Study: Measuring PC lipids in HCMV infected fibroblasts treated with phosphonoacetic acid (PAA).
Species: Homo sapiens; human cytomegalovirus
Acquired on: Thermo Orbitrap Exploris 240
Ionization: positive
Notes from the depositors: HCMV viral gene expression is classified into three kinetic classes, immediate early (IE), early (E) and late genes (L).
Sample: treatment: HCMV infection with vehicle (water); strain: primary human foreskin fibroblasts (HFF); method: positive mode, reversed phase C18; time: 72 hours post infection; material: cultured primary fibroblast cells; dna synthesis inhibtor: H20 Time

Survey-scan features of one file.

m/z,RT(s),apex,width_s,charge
352.321,280,7.1e4,12,-
303.232,281,1.0e5,14,-
583.324,282,1.5e5,11,1
577.421,282,8.5e4,14,-
614.484,283,2.4e5,13,-
313.143,283,2.0e5,41,-
504.353,283,1.2e5,39,-
521.384,283,7.3e4,5,-
909.555,283,7.0e4,7,-
544.337,284,2.4e5,22,1
289.274,284,1.1e5,21,-
680.312,284,7.5e4,14,-
570.457,285,2.6e5,13,1
430.389,286,2.4e5,13,-
385.293,286,1.9e5,11,-
788.611,286,1.0e5,10,-
552.306,286,9.4e4,11,-
530.324,287,3.9e5,12,1
526.431,287,3.2e5,13,1
269.247,287,2.2e5,13,1
372.290,287,1.7e5,11,-
477.358,287,1.0e5,6,-
455.345,287,9.6e4,5,-
572.371,287,8.8e4,11,-
508.303,287,7.7e4,6,-
526.314,288,1.9e5,14,-
425.214,288,1.4e5,19,-
892.657,288,1.4e5,7,1
351.251,288,1.3e5,12,-
462.306,288,1.1e5,13,-
595.372,288,8.4e4,8,-
506.324,289,1.2e5,9,-
333.300,289,8.2e4,18,-
369.384,289,7.1e4,7,-
848.630,290,1.8e5,6,1
490.337,290,1.2e5,15,-
350.327,290,1.1e5,13,-
431.393,290,9.9e4,9,-
392.374,290,8.7e4,9,-
274.274,290,8.4e4,21,-
